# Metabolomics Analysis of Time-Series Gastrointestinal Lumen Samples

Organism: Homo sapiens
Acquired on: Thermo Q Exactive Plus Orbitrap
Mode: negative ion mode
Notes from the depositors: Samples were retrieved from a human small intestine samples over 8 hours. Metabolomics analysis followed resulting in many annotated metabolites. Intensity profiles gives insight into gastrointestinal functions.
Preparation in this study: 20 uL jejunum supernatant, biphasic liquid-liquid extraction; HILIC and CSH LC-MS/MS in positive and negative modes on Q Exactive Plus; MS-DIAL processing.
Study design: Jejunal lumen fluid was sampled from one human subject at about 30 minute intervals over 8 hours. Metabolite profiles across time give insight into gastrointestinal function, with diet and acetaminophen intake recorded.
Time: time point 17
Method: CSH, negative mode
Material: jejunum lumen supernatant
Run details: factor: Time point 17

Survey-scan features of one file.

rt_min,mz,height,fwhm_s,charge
6.31,213.0882,1.7e5,4,-
6.31,214.0647,1.5e5,4,-
6.31,264.0156,1.2e5,7,-
6.31,334.1056,1.2e5,8,-
6.31,577.4130,1.2e5,5,-
6.31,776.4965,1.0e5,3,-
6.31,868.5279,1.0e5,4,-
6.31,179.6347,7.8e4,5,-
6.32,288.9078,2.8e5,25,-
6.32,311.1677,2.7e5,16,-
6.32,213.1330,1.6e5,17,-
6.32,233.1535,9.8e4,2,-
6.32,279.2318,1.6e5,8,-
6.32,137.0260,1.5e5,12,-
6.32,157.0855,1.4e5,6,-
6.33,173.9560,2.8e5,48,-
6.33,439.2821,2.1e5,9,-
6.33,292.9449,1.3e5,7,-
6.33,212.1339,8.3e5,2,-
6.33,325.1832,2.5e5,12,-
6.33,316.1030,1.6e5,5,-
6.33,215.0810,1.0e5,4,-
6.34,211.2259,2.3e5,4,-
6.35,287.9932,1.1e5,4,-
6.35,116.0238,1.1e5,5,-
6.36,139.0054,5.3e5,13,-
6.36,600.5115,3.6e5,4,1
6.36,545.5377,3.2e5,4,-
6.36,234.9197,2.6e5,46,-
6.36,642.5313,1.8e5,2,-
6.36,116.9269,1.4e5,4,-
6.36,434.3371,1.1e5,7,-
6.37,628.5469,2.2e5,4,1
6.37,624.5555,1.3e5,3,-
6.37,264.2889,1.3e5,2,-
6.38,212.0474,1.8e5,2,-
6.38,215.0811,1.1e5,5,-
6.38,212.0959,2.6e5,19,-
6.40,212.9268,3.1e5,5,-
6.40,211.2258,3.1e5,3,-
6.41,212.0549,4.2e5,36,-
6.41,310.9013,1.8e5,6,-
6.42,500.9147,1.0e5,7,-
6.42,240.9445,9.8e4,6,-
6.42,414.8863,1.0e5,3,-
6.43,156.9795,9.8e4,2,-
6.44,269.2479,9.5e4,3,-
6.45,135.0343,2.2e5,8,-
6.45,215.0087,1.7e5,9,-
6.45,370.8674,1.1e5,3,-
6.45,138.0181,9.6e4,1,-
6.45,218.9624,9.6e4,4,-
6.46,332.2697,9.4e4,5,-
6.46,129.0905,9.1e4,5,-
6.47,171.1376,1.7e5,8,-
6.47,297.1520,1.2e5,1,-
6.47,175.9517,9.6e4,2,-
6.47,140.9851,9.4e4,10,-
6.47,146.9644,1.5e5,2,-
6.47,831.6581,1.5e5,4,1
6.47,482.3317,1.4e5,2,-
6.47,116.9270,1.1e5,4,-
6.47,215.0809,9.2e4,3,-
6.49,212.0483,1.8e5,3,-
6.49,118.9679,9.3e4,2,-
6.50,418.9116,1.6e5,3,-
6.50,137.0260,1.5e5,8,-
6.50,336.9632,1.1e5,2,-
6.51,394.2616,1.6e5,2,-
6.51,677.5343,9.0e4,4,-
6.52,404.8960,1.5e5,4,-
6.52,142.0032,9.4e4,2,-
6.53,143.1062,2.3e5,4,-
6.53,292.9451,9.1e4,6,-
6.54,235.9722,8.1e4,15,-
6.55,213.1350,1.6e5,13,-
6.56,116.0238,9.4e4,6,-
6.56,500.9143,8.8e4,3,-
6.56,143.1061,2.6e5,2,-
6.57,383.1739,1.0e5,2,-
6.58,143.0196,1.2e5,4,-
6.58,135.0343,2.2e5,4,-
6.58,213.0217,1.4e5,9,-
6.58,214.0648,1.4e5,5,-
6.59,212.0425,8.6e4,4,-
6.59,276.9421,1.2e5,3,-
6.60,500.9147,1.0e5,2,-
6.61,140.9998,7.7e5,7,1
6.61,393.2942,1.9e5,11,-
6.61,486.8989,1.2e5,2,-
6.61,414.8864,1.1e5,2,-
6.61,344.9294,1.7e5,9,-
6.61,565.4376,1.5e5,3,-
6.61,507.3740,1.3e5,3,-
6.61,440.9476,1.0e5,4,-
6.61,445.3525,9.4e4,2,-
6.62,599.5272,3.8e5,4,1
6.62,623.5716,2.6e5,4,-
6.62,626.5464,1.3e5,4,-
6.62,140.9848,1.0e5,6,-
6.62,240.9446,9.8e4,16,-
6.62,447.2169,1.0e5,8,-
6.63,387.0250,1.7e5,17,-
6.64,287.9934,8.5e4,5,-
6.66,370.8676,1.2e5,3,-
6.66,256.0818,9.9e4,6,-
6.66,297.9965,1.3e5,3,-
6.66,129.0541,9.0e4,3,-
6.67,382.9138,1.0e5,2,-
6.67,146.0231,1.0e5,4,-
6.68,215.0806,1.0e5,3,-
6.68,157.0855,1.2e5,3,-
6.69,619.4599,9.3e4,5,-
6.70,423.4195,4.0e5,4,1
6.71,218.9624,8.8e4,11,-
6.72,212.0516,2.0e5,9,-
6.72,141.0468,1.0e5,7,-
6.72,212.0415,8.3e4,7,-
6.73,833.6737,1.1e5,3,-
6.73,140.9849,1.0e5,7,-
6.73,446.2223,1.0e5,8,-
6.73,614.5266,9.9e4,3,-
6.73,212.9263,2.7e5,5,-
6.73,211.2265,2.2e5,6,-
6.73,611.5029,1.3e5,3,1
6.74,284.2667,1.4e5,2,-
6.74,508.3474,1.1e5,5,-
6.74,804.6100,1.3e5,3,-
6.74,705.5501,1.0e5,3,-
6.75,316.1030,1.6e5,3,-
6.76,115.9191,1.1e5,2,-
6.77,143.1062,2.6e5,13,-
6.78,212.0959,2.2e5,12,-
6.78,215.0808,1.0e5,5,-
6.80,135.0343,2.5e5,12,-
6.80,220.0189,1.3e5,3,-
6.80,137.0259,1.3e5,5,-
6.81,213.0191,1.5e5,12,-
6.83,845.6734,2.3e5,5,1
6.83,256.0818,1.0e5,4,-
6.83,269.0877,9.5e4,4,-
6.83,212.0479,2.0e5,3,-
6.83,213.1322,1.4e5,14,-
6.83,287.9933,1.3e5,8,-
6.84,143.1062,3.1e5,14,-
6.84,507.3738,2.2e5,6,-
6.85,132.3651,5.4e5,5,-
6.85,449.3111,3.0e5,8,-
6.85,577.4130,2.8e5,5,-
6.85,492.3606,2.6e5,5,-
6.85,132.3682,2.6e5,5,-
6.85,132.6160,2.0e5,4,-
6.85,370.2427,1.4e5,6,-
6.85,445.3525,1.2e5,5,-
6.86,139.0054,3.9e5,16,-
6.86,298.1291,2.2e5,6,-
6.87,464.3288,3.7e5,6,-
6.87,171.1376,1.9e5,11,-
6.87,344.1344,1.9e5,5,-
6.87,121.0279,1.7e5,3,-
6.87,284.2666,1.6e5,3,-
6.88,439.2821,2.1e5,7,-
6.88,619.4598,1.5e5,2,-
6.89,483.3263,2.3e5,5,-
6.89,116.9269,1.4e5,10,-
6.89,276.9907,1.4e5,2,-
6.90,215.0815,1.1e5,2,-
6.91,500.9145,1.2e5,2,-
6.92,212.0206,8.9e5,2,-
6.92,212.0127,4.1e5,5,-
6.92,212.0483,1.5e5,3,-
6.93,627.5192,1.7e5,3,-
6.93,336.9088,1.4e5,3,-
6.93,146.9644,1.0e5,2,-
6.93,305.0585,8.6e4,7,-
6.95,209.9334,1.1e5,3,-
6.95,135.0343,2.5e5,6,-
6.95,486.8984,1.1e5,4,-
6.96,658.5657,5.3e5,3,1
6.96,634.5215,2.9e5,4,1
6.96,381.0080,1.6e5,2,-
6.96,370.8675,1.5e5,4,-
6.96,404.8958,1.3e5,2,-
6.96,450.3135,9.7e4,2,-
6.97,344.9292,1.4e5,4,-
6.97,653.5345,1.3e5,3,-
6.97,507.5130,1.3e5,2,-
6.97,440.9474,9.7e4,7,-
6.97,292.9452,9.3e4,6,-
6.99,240.9446,1.0e5,6,-
6.99,213.0198,1.4e5,9,-
6.99,330.9989,1.3e5,8,-
7.00,212.9264,2.8e5,1,-
7.00,211.2262,2.2e5,2,-
7.00,212.1100,9.2e4,6,-
7.00,137.0258,1.4e5,2,-
7.01,527.4453,1.7e5,4,-
7.01,233.9230,1.3e5,9,-
7.01,297.9966,1.3e5,6,-
7.01,211.0659,9.6e4,6,-
7.01,705.5513,1.1e5,9,-
7.02,284.2667,1.3e5,5,-
7.03,394.2615,2.0e5,2,-
7.03,679.5498,1.8e5,2,-
7.03,146.0233,1.0e5,3,-
7.03,446.2223,9.7e4,6,-
7.04,214.0646,1.7e5,4,-
7.04,220.0190,1.2e5,3,-
7.04,135.0343,2.7e5,14,-
7.04,655.5062,1.0e5,3,-
7.05,212.0961,3.0e5,21,-
7.05,140.9848,1.2e5,2,-
7.05,212.0481,1.9e5,6,-
7.06,654.5587,2.3e5,4,-
7.06,577.4127,1.5e5,3,-
7.06,370.2427,1.3e5,3,-
7.06,137.0260,1.2e5,4,-
7.06,156.9796,1.1e5,2,-
7.07,818.6269,3.3e5,4,1
7.07,655.5619,3.2e5,3,1
7.07,629.5462,3.1e5,4,-
7.07,842.6707,1.9e5,3,-
7.07,288.9077,1.6e5,10,-
7.07,282.2509,1.5e5,2,-
7.07,470.2666,1.1e5,1,-
7.07,269.2478,1.0e5,3,-
7.07,215.0807,9.5e4,3,-
7.08,630.5401,2.2e5,4,-
7.08,628.5428,7.0e5,5,-
7.08,652.5871,2.7e5,5,1
7.09,344.1345,1.4e5,3,-
7.09,334.1056,8.4e4,20,-
7.10,140.9997,8.0e5,26,-
7.10,279.2318,1.1e5,2,-
7.12,157.0855,1.4e5,4,-
7.12,439.2823,1.2e5,5,-
7.14,143.0196,1.6e5,4,-
7.14,215.0810,1.0e5,5,-
7.15,213.0223,1.5e5,3,-
7.15,300.9112,1.2e5,5,-
7.15,440.9476,9.8e4,5,-
7.15,199.1692,1.3e5,3,-
7.16,213.1329,1.5e5,9,-
7.16,215.0669,8.1e4,6,-
7.16,859.6887,2.0e5,4,-
7.16,654.5588,1.4e5,3,-
7.16,118.9679,1.0e5,6,-
7.17,155.9454,1.5e5,5,-
7.18,146.9644,1.3e5,3,-
7.18,119.9454,9.4e4,8,-
7.18,269.0876,8.8e4,10,-
7.19,212.0481,2.1e5,2,-
7.19,426.9320,1.6e5,4,-
7.19,213.1356,1.5e5,8,-
7.19,382.9140,1.3e5,2,-
7.19,447.2171,1.1e5,2,-
7.19,262.9263,1.0e5,3,-
7.20,212.0993,2.1e5,15,-
7.20,848.6364,1.0e5,2,1
7.20,129.0905,9.9e4,3,-
7.21,212.0448,1.5e5,2,-
7.21,291.0429,1.0e5,1,-
7.22,330.9989,1.4e5,3,-
7.22,213.0147,9.9e4,12,-
7.23,215.0808,1.0e5,5,-
7.23,176.9480,2.0e5,61,-
7.24,212.9263,2.7e5,8,-
7.28,148.1116,1.6e5,5,-
7.28,212.0993,2.0e5,2,-
7.28,269.0876,1.1e5,2,-
7.30,627.5586,1.6e5,4,1
7.30,284.2668,1.3e5,5,-
7.30,651.6036,1.3e5,3,-
7.31,212.1271,8.2e5,2,-
7.31,409.2441,1.4e5,2,-
7.31,279.2319,1.3e5,5,-
7.31,630.5587,1.6e5,4,1
7.31,156.9419,1.4e5,4,-
7.32,316.9835,1.1e5,2,-
7.33,212.1338,8.5e5,2,-
7.33,156.9795,1.1e5,3,-
7.33,218.9624,1.1e5,26,-
7.33,159.9774,8.4e4,12,-
7.34,215.0813,9.3e4,2,-
7.34,119.9454,8.5e4,3,-
7.35,212.9267,2.9e5,3,-
7.35,211.2261,2.6e5,2,-
7.36,215.0813,8.3e4,2,-
7.37,146.0232,1.0e5,3,-
7.37,288.0299,8.9e4,14,-
7.38,140.9848,1.3e5,16,-
7.39,212.1340,7.4e5,3,-
7.39,213.0193,1.5e5,6,-
7.39,139.0054,3.6e5,5,-
7.39,445.2200,2.6e5,40,1
7.39,832.6425,2.6e5,4,-
7.39,212.0997,2.1e5,5,-
7.39,325.1832,1.6e5,7,-
7.39,434.3373,1.5e5,3,-
7.39,668.5743,1.1e5,2,-
7.40,643.5615,4.2e5,5,-
7.40,669.5772,2.3e5,4,-
7.40,856.6864,1.8e5,4,1
7.40,619.4604,1.2e5,3,-
7.40,645.5596,1.1e5,4,-
7.40,652.5875,9.9e4,4,-
7.40,705.5510,9.1e4,5,-
7.41,135.0343,2.6e5,9,-
7.42,642.5582,8.0e5,5,-
7.42,666.6025,3.2e5,4,1
7.42,644.5558,2.6e5,5,-
7.42,213.1355,1.5e5,10,-
7.44,212.0483,1.9e5,5,-
7.44,413.0016,1.0e5,2,-
7.45,215.0809,9.3e4,5,-
7.46,212.1024,1.5e5,4,-
7.46,137.0260,1.4e5,8,-
7.46,139.0054,2.8e5,3,-
7.46,171.1376,1.4e5,4,-
7.47,143.1062,3.2e5,28,-
7.47,451.4506,2.6e5,5,1
7.48,211.2260,2.4e5,2,-
7.48,141.0517,1.3e5,3,-
7.50,873.7051,1.4e5,2,1
7.50,118.9679,9.3e4,4,-
7.50,213.0216,1.5e5,4,-
7.51,486.8988,1.3e5,2,-
7.52,886.6974,2.0e5,2,-
7.52,862.6524,1.5e5,3,-
7.52,316.1031,1.4e5,4,-
7.52,394.2616,1.2e5,5,-
7.52,334.1055,1.0e5,5,-
7.53,483.3265,1.5e5,6,-
7.53,826.6760,1.3e5,2,-
7.53,508.3483,1.2e5,2,-
7.53,439.2824,1.5e5,2,-
7.54,212.1341,5.8e5,2,-
7.54,418.9661,1.0e5,3,-
7.54,215.0811,1.0e5,7,-
7.56,212.9268,3.2e5,4,-
7.57,414.8859,1.5e5,2,-
7.57,212.0484,1.4e5,5,-
7.57,345.0144,1.3e5,4,-
7.57,426.9809,7.6e4,6,-
7.58,214.0646,1.5e5,3,-
7.59,139.0054,3.6e5,10,-
7.59,135.0343,2.5e5,8,-
7.59,121.0279,1.3e5,3,-
7.59,418.9115,1.3e5,4,-
7.60,655.5502,2.4e5,3,-
7.60,492.3605,2.1e5,5,-
7.60,631.5062,1.2e5,3,-
7.62,137.0259,1.7e5,6,-
7.62,242.9844,1.1e5,6,-
7.64,212.9263,2.5e5,2,-
7.64,211.2259,2.4e5,2,-
7.65,284.2667,1.8e5,8,-
7.65,409.2437,1.2e5,5,-
7.65,114.9347,9.6e4,2,-
7.65,214.0648,1.6e5,5,-
7.65,344.1344,1.2e5,5,-
7.66,128.0030,1.1e5,3,-
7.66,644.5740,1.9e5,5,-
7.67,213.1354,1.5e5,8,-
7.68,292.9450,1.2e5,3,-
7.68,262.9263,9.8e4,2,-
7.69,682.5894,2.4e5,4,-
7.69,706.6344,1.7e5,2,-
7.69,141.0089,1.4e5,6,-
7.70,135.0343,2.7e5,4,-
7.70,213.0215,1.5e5,8,-
7.70,383.1737,1.0e5,10,-
7.70,215.0812,1.2e5,2,-
7.71,846.6589,1.4e5,3,1
7.71,218.9624,1.1e5,5,-
7.71,870.7024,1.1e5,3,-
7.71,286.1108,1.0e5,9,-
7.71,300.9113,1.1e5,2,-
7.72,683.5931,2.8e5,5,1
7.72,492.3609,1.4e5,2,-
7.72,620.5968,1.1e5,4,-
7.72,138.0180,1.0e5,4,-
7.73,211.2265,2.2e5,5,-
7.73,681.6220,2.2e5,4,1
7.73,137.0259,1.9e5,7,-
7.73,658.5717,3.3e5,5,-
7.74,212.1027,1.6e5,3,-
7.74,666.6034,1.4e5,5,-
7.74,359.1521,1.1e5,5,-
7.74,212.0417,1.0e5,5,-
7.74,269.0876,9.1e4,12,-
7.75,370.8673,1.2e5,7,-
7.75,212.0468,2.1e5,3,-
7.75,282.2510,1.5e5,3,-
7.75,256.0819,9.3e4,13,-
7.76,656.5741,9.2e5,5,1
7.76,680.6179,4.4e5,4,-
7.76,659.5750,1.3e5,2,-
7.76,139.0054,3.6e5,12,-
7.77,344.9783,1.2e5,5,-
